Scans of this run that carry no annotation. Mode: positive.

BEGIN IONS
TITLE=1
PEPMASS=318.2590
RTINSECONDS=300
252.269 91
254.281 37
260.052 25
264.268 116
265.248 50
265.274 39
270.279 154
271.284 30
282.279 999
283.282 196
288.052 23
300.290 895
301.292 190
302.297 25
END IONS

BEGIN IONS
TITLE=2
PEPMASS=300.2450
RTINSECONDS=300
238.251 32
240.268 38
252.268 61
254.283 137
264.269 152
265.254 36
270.279 467
271.281 96
282.279 999
283.281 224
END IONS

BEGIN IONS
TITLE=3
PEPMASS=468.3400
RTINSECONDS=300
164.105 18
168.100 10
177.055 6
209.080 14
254.107 6
261.195 9
263.055 17
354.132 5
381.177 6
408.275 6
450.336 87
451.341 31
468.347 999
END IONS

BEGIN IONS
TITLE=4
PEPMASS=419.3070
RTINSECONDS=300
265.157 163
334.112 176
358.276 999
359.279 245
362.100 299
390.096 283
401.245 325
401.317 284
402.179 326
403.261 458
405.062 162
405.165 606
405.284 162
406.171 182
END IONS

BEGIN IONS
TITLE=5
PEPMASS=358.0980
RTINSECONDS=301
159.091 41
161.106 40
174.115 508
175.119 57
229.169 59
231.185 101
244.193 498
245.200 999
246.204 163
273.158 34
285.231 36
288.183 387
289.185 83
344.245 123
END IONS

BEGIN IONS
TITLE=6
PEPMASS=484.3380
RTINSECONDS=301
260.056 37
288.049 74
313.106 57
320.071 53
352.106 120
373.127 53
457.105 57
466.192 46
466.329 177
467.331 81
468.227 43
468.346 48
469.260 43
484.340 999
END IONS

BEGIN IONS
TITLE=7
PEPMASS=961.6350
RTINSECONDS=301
282.278 192
300.288 202
301.303 22
318.299 999
319.302 228
320.304 43
END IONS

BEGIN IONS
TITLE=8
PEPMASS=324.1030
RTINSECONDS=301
231.119 217
250.106 243
251.104 159
267.098 250
277.082 135
278.128 192
295.069 149
295.101 210
296.072 133
297.067 165
299.253 167
306.269 242
309.074 999
312.077 166
END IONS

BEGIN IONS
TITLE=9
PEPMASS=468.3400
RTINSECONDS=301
83.087 21
135.043 27
161.128 24
224.089 15
263.057 20
308.076 15
313.102 40
349.073 27
371.112 15
450.338 99
451.238 17
451.341 30
453.340 18
468.344 999
END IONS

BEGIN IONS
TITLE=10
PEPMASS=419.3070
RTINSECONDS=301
319.094 411
344.190 269
358.278 474
359.270 255
362.109 316
372.087 240
377.063 550
377.184 277
389.123 271
403.281 283
403.331 374
405.061 999
405.165 959
406.163 389
END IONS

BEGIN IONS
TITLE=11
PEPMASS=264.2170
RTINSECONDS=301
168.076 406
211.072 904
222.132 533
223.046 446
235.052 915
237.054 692
237.089 525
239.070 726
245.042 856
248.028 374
248.091 557
248.134 999
250.031 451
250.092 533
END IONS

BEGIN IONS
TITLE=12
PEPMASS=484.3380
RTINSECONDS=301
203.070 83
312.123 38
313.105 55
314.108 82
373.122 40
424.141 45
425.077 74
445.066 47
466.185 66
466.347 45
469.241 38
469.326 41
470.358 39
484.344 999
END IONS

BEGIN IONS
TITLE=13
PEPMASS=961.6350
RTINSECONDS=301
109.064 26
154.083 37
180.066 46
282.274 61
282.288 80
300.289 277
301.291 51
318.300 999
319.288 29
319.306 144
595.166 25
791.320 32
909.250 26
946.345 29
END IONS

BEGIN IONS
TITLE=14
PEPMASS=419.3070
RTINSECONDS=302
260.115 128
283.167 113
307.101 174
319.040 151
345.264 179
378.167 136
388.252 152
401.191 155
402.259 136
403.098 145
403.177 128
403.249 161
405.057 999
405.170 116
END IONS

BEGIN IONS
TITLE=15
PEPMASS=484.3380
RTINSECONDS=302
203.074 40
218.085 52
229.080 36
229.090 35
265.043 41
277.118 39
313.113 81
331.053 77
439.259 51
448.332 41
456.295 36
457.112 80
466.168 52
484.340 999
END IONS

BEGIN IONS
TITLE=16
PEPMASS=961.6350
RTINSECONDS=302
174.099 68
282.282 68
283.283 66
300.280 121
300.298 77
318.298 999
319.297 148
437.098 67
483.849 68
555.199 74
636.143 106
744.499 101
899.264 80
943.290 72
END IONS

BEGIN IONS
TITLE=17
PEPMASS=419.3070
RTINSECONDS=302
265.152 324
319.207 194
346.143 217
360.249 199
361.070 212
363.174 314
375.172 360
377.192 258
388.250 224
391.073 248
393.089 202
405.047 590
405.065 999
405.163 247
END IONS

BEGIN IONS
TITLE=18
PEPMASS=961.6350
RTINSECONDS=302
135.041 152
152.070 112
170.053 115
235.071 146
282.280 212
294.287 161
300.287 131
318.301 999
319.298 149
352.089 122
429.149 128
431.091 143
555.094 237
667.676 184
END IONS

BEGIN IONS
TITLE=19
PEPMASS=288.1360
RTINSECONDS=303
187.122 74
213.138 89
241.133 388
242.133 27
273.159 999
274.163 209
END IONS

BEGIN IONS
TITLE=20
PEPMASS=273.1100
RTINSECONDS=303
171.092 37
172.102 36
173.107 58
185.108 22
199.122 152
201.134 53
213.139 451
214.141 58
241.133 999
242.136 150
243.142 37
246.117 23
END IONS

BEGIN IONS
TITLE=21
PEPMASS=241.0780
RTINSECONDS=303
159.095 53
161.108 38
171.091 47
172.100 40
174.115 213
185.109 34
187.122 50
194.028 61
197.106 59
199.122 55
213.138 465
214.140 60
229.171 999
230.173 92
END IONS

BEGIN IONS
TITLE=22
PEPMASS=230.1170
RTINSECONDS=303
172.099 999
173.105 394
END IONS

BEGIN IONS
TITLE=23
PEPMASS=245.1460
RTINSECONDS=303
159.084 48
159.095 84
161.105 57
174.115 413
175.120 39
187.120 57
203.082 48
227.038 34
229.169 999
230.058 43
230.110 54
230.173 218
232.135 44
245.148 80
END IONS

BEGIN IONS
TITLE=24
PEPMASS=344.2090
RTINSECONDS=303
160.099 57
174.115 145
175.120 51
200.128 97
231.185 352
244.197 136
245.199 191
271.216 999
272.151 274
272.222 236
273.155 216
274.164 166
317.068 74
327.200 71
END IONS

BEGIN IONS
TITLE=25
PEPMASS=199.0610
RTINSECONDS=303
157.074 763
159.092 999
160.094 137
171.078 248
172.091 302
172.105 197
173.110 242
173.144 186
174.072 169
175.073 139
180.066 421
185.061 153
197.081 141
197.104 169
END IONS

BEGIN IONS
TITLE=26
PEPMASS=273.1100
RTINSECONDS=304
172.100 48
199.121 168
200.126 68
213.138 456
214.140 58
231.117 65
233.093 46
241.132 999
241.299 42
242.133 227
247.062 55
257.123 104
259.149 51
273.111 202
END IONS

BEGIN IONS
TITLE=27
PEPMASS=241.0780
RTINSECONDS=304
171.092 42
173.100 42
174.116 196
194.034 45
197.107 48
199.123 51
200.066 78
200.116 56
203.109 41
213.137 289
215.104 53
229.169 999
230.174 78
241.082 180
END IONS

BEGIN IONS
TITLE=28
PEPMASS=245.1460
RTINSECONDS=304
159.091 106
174.114 293
202.061 57
203.069 59
205.086 55
216.134 61
217.041 62
217.102 107
229.051 55
229.095 76
229.168 999
230.104 71
230.174 185
232.123 57
END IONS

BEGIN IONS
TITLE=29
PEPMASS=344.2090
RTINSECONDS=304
174.115 262
200.132 162
231.184 232
244.194 226
245.198 301
247.180 119
271.215 999
272.222 164
273.158 140
274.167 240
317.130 87
325.092 104
325.225 118
329.222 172
END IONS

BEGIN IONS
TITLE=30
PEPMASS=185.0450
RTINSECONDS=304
102.955 478
129.068 651
131.055 299
143.067 554
143.085 304
146.078 307
156.092 303
157.070 360
159.081 479
166.047 999
167.056 507
168.074 369
170.101 401
172.097 854
END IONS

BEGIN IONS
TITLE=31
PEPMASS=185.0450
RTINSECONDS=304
105.070 355
115.057 298
128.065 324
129.071 373
143.055 555
143.084 404
145.077 999
156.085 323
157.085 267
158.067 272
159.085 519
166.055 457
167.056 292
172.101 547
END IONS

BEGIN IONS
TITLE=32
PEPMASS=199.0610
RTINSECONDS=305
129.071 327
132.053 240
143.081 294
156.090 249
157.062 318
157.079 264
157.097 382
159.087 544
159.095 264
173.066 367
180.066 999
184.120 483
185.066 344
199.064 623
END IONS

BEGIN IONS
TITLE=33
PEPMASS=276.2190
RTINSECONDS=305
94.065 483
108.080 460
147.116 479
201.045 900
259.242 999
END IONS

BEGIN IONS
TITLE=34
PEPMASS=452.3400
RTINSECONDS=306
137.059 329
173.095 356
272.050 437
275.127 360
283.096 999
300.036 450
300.053 821
317.153 356
320.074 475
345.130 403
351.092 512
352.106 510
367.188 435
423.193 352
END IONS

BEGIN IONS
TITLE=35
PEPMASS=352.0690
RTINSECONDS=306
176.032 175
204.065 223
205.056 59
232.060 525
233.004 61
233.066 84
260.055 758
261.056 225
288.049 999
289.054 183
292.082 90
302.065 86
320.075 540
321.076 105
END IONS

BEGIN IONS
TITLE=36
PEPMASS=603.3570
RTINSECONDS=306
406.165 128
407.148 72
425.191 58
440.212 40
443.209 64
451.181 40
468.202 63
469.191 55
486.210 380
487.220 119
541.291 42
585.317 999
586.322 309
587.320 74
END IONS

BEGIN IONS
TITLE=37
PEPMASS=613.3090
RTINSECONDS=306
180.065 741
219.063 416
222.077 533
259.060 321
314.138 999
329.102 344
332.147 467
340.154 637
358.157 378
424.171 724
442.185 815
444.193 339
482.187 460
595.262 478
END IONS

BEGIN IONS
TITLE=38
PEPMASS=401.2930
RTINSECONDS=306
203.074 303
250.176 336
263.180 306
280.264 356
281.248 396
296.255 407
324.248 677
342.263 455
358.218 310
374.087 290
384.276 999
385.247 342
385.269 330
386.265 394
END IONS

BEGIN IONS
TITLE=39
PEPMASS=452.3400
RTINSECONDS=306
95.047 113
165.052 92
237.160 103
272.053 101
283.095 999
300.127 102
301.109 87
311.162 88
352.100 99
362.107 103
380.111 123
418.163 84
436.171 158
437.263 139
END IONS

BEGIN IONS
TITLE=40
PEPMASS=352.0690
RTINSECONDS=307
176.035 127
204.064 302
232.060 553
260.055 890
261.058 197
266.079 145
288.050 999
289.053 225
292.077 147
302.064 187
320.076 807
321.078 136
324.086 309
335.193 92
END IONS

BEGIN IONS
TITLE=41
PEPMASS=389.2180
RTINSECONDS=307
173.133 529
264.163 643
272.059 500
310.111 519
315.208 618
328.111 690
339.107 841
360.212 604
362.105 999
370.138 675
371.193 546
372.137 618
372.220 586
374.105 512
END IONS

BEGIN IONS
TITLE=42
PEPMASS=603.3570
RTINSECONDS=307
346.131 44
406.168 97
436.166 48
443.200 111
445.191 61
450.188 58
451.172 64
460.234 51
486.211 416
487.215 115
504.217 47
585.313 999
586.315 329
587.323 49
END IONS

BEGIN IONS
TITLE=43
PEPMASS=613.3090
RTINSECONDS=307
180.068 586
222.076 423
246.114 522
314.137 586
340.154 664
374.119 478
382.169 432
393.221 467
424.175 999
582.288 681
595.264 457
596.311 556
597.274 628
598.328 600
END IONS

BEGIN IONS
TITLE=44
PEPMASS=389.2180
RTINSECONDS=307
105.070 556
235.150 637
264.155 552
317.185 689
347.223 687
349.128 610
351.161 837
359.196 735
362.101 752
372.251 658
373.120 537
373.256 958
374.250 874
389.213 999
END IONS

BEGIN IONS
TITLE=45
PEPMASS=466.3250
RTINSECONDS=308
409.178 6
466.332 999
END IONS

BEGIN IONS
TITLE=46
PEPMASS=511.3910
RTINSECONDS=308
146.072 9
178.125 8
236.147 29
282.178 9
323.098 8
383.224 11
441.321 7
452.346 10
468.358 31
469.358 13
494.344 36
495.317 7
495.355 14
511.388 999
END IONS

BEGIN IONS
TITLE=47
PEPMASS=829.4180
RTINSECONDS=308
294.277 209
622.209 279
636.180 87
640.211 334
641.224 133
698.218 137
699.228 112
715.247 205
783.307 161
793.296 147
794.280 137
811.303 999
812.306 423
813.318 180
END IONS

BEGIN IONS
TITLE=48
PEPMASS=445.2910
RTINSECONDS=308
262.068 54
340.125 42
340.279 53
368.286 60
374.120 69
375.129 46
399.295 69
400.303 66
402.223 53
426.239 40
427.294 999
428.298 521
429.223 50
429.305 81
END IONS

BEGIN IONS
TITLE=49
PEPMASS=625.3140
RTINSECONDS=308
180.066 363
238.166 288
326.139 292
346.062 251
353.071 348
436.174 569
439.177 288
454.076 382
464.215 261
595.118 268
595.173 245
607.263 404
608.292 246
625.322 999
END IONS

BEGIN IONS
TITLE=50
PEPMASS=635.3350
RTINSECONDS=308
338.137 165
352.050 125
357.254 999
358.256 319
376.103 136
407.076 242
448.127 101
503.095 160
573.173 103
578.173 104
586.123 145
617.339 253
618.148 161
619.225 132
END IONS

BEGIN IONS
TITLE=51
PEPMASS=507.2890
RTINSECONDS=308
253.065 141
316.114 140
322.119 291
323.112 117
353.225 109
372.232 152
446.244 154
477.154 99
488.107 116
490.301 117
491.274 92
492.289 136
493.103 99
507.286 999
END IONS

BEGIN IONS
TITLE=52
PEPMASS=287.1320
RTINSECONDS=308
230.103 171
231.111 198
232.125 220
244.121 178
245.131 526
246.138 325
257.129 314
258.143 290
259.111 289
259.131 177
259.149 219
271.145 184
272.155 999
273.157 365
END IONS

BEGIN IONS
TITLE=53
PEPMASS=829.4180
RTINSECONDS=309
248.091 139
294.273 195
445.170 137
515.184 199
622.196 179
627.204 151
640.220 298
698.215 341
715.254 141
783.319 210
811.306 999
812.306 600
813.303 172
813.342 190
END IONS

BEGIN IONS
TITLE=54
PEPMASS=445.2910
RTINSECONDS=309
290.064 46
330.134 23
340.116 64
346.127 27
356.111 26
358.125 34
374.122 134
375.128 45
381.287 22
383.300 33
400.305 38
427.294 999
428.296 259
429.302 29
END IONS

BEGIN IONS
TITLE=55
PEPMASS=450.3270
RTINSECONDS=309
168.056 172
175.120 430
283.096 652
309.172 171
320.293 999
321.293 185
323.089 227
341.270 203
362.105 325
380.111 517
389.244 190
425.203 212
433.229 179
435.255 260
END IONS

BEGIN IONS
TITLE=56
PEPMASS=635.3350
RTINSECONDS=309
165.116 57
243.182 48
357.252 999
358.257 229
359.264 40
407.073 85
448.134 38
459.144 40
545.206 33
604.389 44
618.361 43
619.247 34
619.287 43
620.262 42
END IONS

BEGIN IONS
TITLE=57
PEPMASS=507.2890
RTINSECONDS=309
93.068 605
278.151 643
309.090 635
322.166 643
331.163 748
357.288 999
408.073 600
476.138 623
489.278 712
490.158 932
490.204 791
491.201 671
491.268 813
492.343 598
END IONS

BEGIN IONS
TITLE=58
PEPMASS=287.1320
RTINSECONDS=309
180.062 140
232.119 129
243.118 112
245.127 275
246.141 96
247.142 100
257.006 999
257.130 143
258.008 207
258.134 128
259.115 129
272.155 481
273.158 191
287.134 415
END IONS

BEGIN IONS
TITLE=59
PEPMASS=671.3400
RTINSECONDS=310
185.098 230
410.137 236
468.142 599
492.107 163
496.139 839
497.141 339
514.148 498
515.154 146
635.200 197
636.203 209
653.212 999
654.217 404
655.235 166
669.290 669
END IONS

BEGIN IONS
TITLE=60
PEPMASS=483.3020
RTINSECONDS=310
81.072 89
123.117 84
203.052 490
227.201 227
284.258 999
285.257 135
339.143 70
391.092 75
408.110 80
464.135 79
465.134 105
466.328 297
467.331 77
468.346 110
END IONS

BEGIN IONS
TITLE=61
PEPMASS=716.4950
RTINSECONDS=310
126.023 46
127.029 43
185.097 819
186.103 135
187.094 44
257.066 57
289.117 45
440.667 44
577.523 46
672.439 999
673.443 303
673.470 59
674.433 141
683.419 51
END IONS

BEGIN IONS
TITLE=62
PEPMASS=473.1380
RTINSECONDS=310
135.045 112
235.058 343
263.053 999
342.262 97
397.123 231
410.323 103
413.108 102
416.270 100
428.332 517
455.275 94
455.297 91
456.335 206
457.302 771
458.311 154
END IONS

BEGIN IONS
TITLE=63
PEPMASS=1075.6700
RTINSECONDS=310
135.044 760
294.281 791
344.111 464
448.111 681
609.253 505
715.106 585
729.262 480
945.424 999
945.449 415
946.437 614
947.405 437
963.431 996
1045.464 519
1058.465 401
END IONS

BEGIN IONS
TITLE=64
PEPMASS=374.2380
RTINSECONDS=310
204.066 217
214.124 231
229.170 211
244.190 341
249.162 388
301.194 771
302.192 270
303.170 968
333.150 184
335.166 999
346.129 202
356.259 254
357.213 366
357.258 248
END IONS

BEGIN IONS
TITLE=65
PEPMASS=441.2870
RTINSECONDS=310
172.074 104
214.122 96
226.120 209
254.186 82
282.184 999
283.188 167
357.218 115
382.189 85
385.211 288
399.224 178
405.285 79
413.278 131
423.289 219
427.292 107
END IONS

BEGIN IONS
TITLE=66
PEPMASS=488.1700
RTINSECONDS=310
142.122 95
202.145 96
296.125 108
318.170 102
320.186 56
416.144 61
418.109 60
445.149 59
470.338 106
471.280 100
471.312 65
472.280 75
472.346 66
488.170 999
END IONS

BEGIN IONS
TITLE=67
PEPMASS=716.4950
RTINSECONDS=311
135.045 139
154.084 145
185.090 175
185.101 568
186.101 173
230.098 168
315.125 181
530.167 150
577.522 204
672.433 999
673.442 329
683.322 171
683.406 257
716.488 193
END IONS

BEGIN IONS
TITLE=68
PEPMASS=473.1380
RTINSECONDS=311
109.104 250
263.055 550
282.184 386
300.122 178
301.105 434
410.330 282
416.277 392
419.194 189
428.338 999
429.340 356
433.213 221
455.281 281
456.215 180
457.311 708
END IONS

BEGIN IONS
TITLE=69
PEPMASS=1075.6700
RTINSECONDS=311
332.317 787
345.102 592
377.102 674
451.257 428
486.176 412
510.108 999
672.177 403
690.461 547
715.350 637
945.435 469
947.431 796
963.432 818
965.451 814
1045.475 469
END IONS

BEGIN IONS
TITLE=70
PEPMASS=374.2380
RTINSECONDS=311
207.027 116
275.166 119
301.190 999
301.232 133
302.196 209
303.169 124
335.105 171
335.179 199
346.129 190
347.131 120
356.115 138
356.258 374
357.208 148
357.257 157
END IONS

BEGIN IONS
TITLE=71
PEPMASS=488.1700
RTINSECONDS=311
95.086 377
188.130 410
304.153 342
372.236 415
391.224 342
430.115 410
447.321 886
448.325 424
451.342 329
469.351 979
470.353 999
471.266 463
471.312 858
472.318 335
END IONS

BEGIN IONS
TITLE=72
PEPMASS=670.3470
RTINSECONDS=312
537.247 614
610.276 999
END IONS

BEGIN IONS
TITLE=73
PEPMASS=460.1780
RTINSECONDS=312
195.054 612
251.117 895
252.121 144
269.128 184
279.112 999
280.115 199
297.127 101
349.068 166
414.135 203
414.181 361
415.135 100
415.180 143
432.144 304
433.139 94
END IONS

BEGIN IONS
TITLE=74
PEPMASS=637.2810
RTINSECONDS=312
434.156 512
458.132 179
462.152 445
463.156 208
502.145 159
510.389 171
541.079 277
601.214 169
609.140 674
618.157 323
619.164 168
619.225 999
620.226 320
621.233 209
END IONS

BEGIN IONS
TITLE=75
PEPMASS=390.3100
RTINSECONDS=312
230.167 116
251.114 97
263.175 122
315.202 118
316.207 131
343.237 135
344.232 79
349.144 99
351.193 74
371.193 115
371.232 999
372.200 146
372.238 587
373.254 109
END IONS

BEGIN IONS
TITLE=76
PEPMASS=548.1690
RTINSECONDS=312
261.158 199
289.149 142
309.078 248
323.091 147
349.068 139
351.087 287
360.226 212
379.084 247
435.072 999
436.073 250
498.322 137
530.296 189
531.335 156
548.163 663
END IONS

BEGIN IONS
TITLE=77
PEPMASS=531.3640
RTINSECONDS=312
121.101 34
138.020 30
367.201 458
368.202 85
370.236 52
465.236 35
487.350 36
499.223 33
500.305 37
514.297 44
514.330 41
515.219 35
516.329 30
531.356 999
END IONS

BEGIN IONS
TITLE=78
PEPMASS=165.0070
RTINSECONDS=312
127.050 999
140.051 333
141.070 251
145.060 288
152.061 436
153.072 483
163.056 277
END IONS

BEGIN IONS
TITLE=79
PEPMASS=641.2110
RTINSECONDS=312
244.092 88
248.089 237
337.137 94
509.051 144
511.089 92
541.077 469
542.080 150
577.105 259
578.121 105
609.142 999
610.115 128
610.148 371
610.259 91
611.143 154
END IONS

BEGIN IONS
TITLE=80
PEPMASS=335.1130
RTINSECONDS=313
227.107 449
238.106 394
250.115 229
257.117 999
258.124 259
259.115 270
264.121 258
265.093 269
268.117 364
280.123 381
287.129 299
289.126 243
305.140 455
318.172 235
END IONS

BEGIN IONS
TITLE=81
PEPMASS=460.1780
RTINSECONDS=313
195.052 481
251.123 999
278.117 450
279.112 974
306.118 590
321.071 418
347.164 373
349.068 520
414.134 918
414.178 414
415.139 424
432.150 855
442.124 410
444.212 373
END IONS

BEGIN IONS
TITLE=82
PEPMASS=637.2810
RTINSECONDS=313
338.142 296
367.083 279
368.089 215
412.138 349
480.165 708
510.379 999
511.388 348
547.120 215
609.134 234
618.162 234
618.216 291
619.164 275
619.226 386
637.278 395
END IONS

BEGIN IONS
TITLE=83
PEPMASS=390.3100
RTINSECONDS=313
105.073 168
288.174 160
329.211 131
329.243 134
343.238 212
357.215 436
362.105 136
371.195 999
371.232 915
372.193 323
372.228 273
372.247 370
374.258 193
375.211 159
END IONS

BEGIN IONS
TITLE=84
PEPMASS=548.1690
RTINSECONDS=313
243.073 290
309.072 473
323.087 340
337.123 293
349.073 459
351.085 641
374.127 276
402.127 294
409.091 299
435.074 999
436.072 331
474.370 274
516.354 267
530.153 278
END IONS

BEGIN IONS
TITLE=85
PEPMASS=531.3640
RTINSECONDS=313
330.065 448
346.132 587
368.190 432
384.153 306
420.079 323
439.261 620
444.134 370
465.231 710
474.147 300
487.349 999
502.297 308
513.316 509
514.236 407
514.305 584
END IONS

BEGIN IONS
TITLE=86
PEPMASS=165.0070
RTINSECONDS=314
117.068 299
127.054 999
137.055 271
140.049 445
141.062 279
152.062 610
153.069 640
END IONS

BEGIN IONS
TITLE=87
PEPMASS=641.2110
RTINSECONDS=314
248.091 814
249.089 360
323.060 303
367.089 339
381.069 312
396.065 366
427.078 454
442.163 324
498.374 277
577.120 326
609.145 999
610.145 350
625.160 327
626.196 277
END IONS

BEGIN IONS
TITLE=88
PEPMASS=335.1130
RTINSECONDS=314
223.104 630
248.130 486
253.109 551
257.118 881
259.113 458
265.102 506
280.115 999
287.128 457
288.199 731
292.104 446
298.130 493
317.175 526
318.173 695
335.111 927
END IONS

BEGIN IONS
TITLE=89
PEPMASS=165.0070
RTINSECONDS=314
115.063 113
127.053 999
127.113 109
145.071 111
152.061 359
152.072 109
153.062 235
154.080 104
END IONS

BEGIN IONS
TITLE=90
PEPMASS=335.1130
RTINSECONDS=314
171.044 522
171.081 746
221.125 619
237.099 718
238.110 999
245.111 486
255.108 619
257.119 520
295.062 671
298.125 744
298.142 643
317.191 968
319.177 718
335.116 559
END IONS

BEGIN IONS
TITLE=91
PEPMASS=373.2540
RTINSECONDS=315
159.094 61
161.106 71
174.114 414
175.119 67
231.182 65
244.193 492
245.200 999
246.195 76
246.208 92
285.234 98
302.195 373
303.201 91
345.249 93
358.256 88
END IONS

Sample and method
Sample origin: Lecanicillium psalliotae
MS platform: Xevo TQ MS
Strain: H35
Medium: brown rice
Title: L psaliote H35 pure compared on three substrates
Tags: Hyperparasite fungi
Accession: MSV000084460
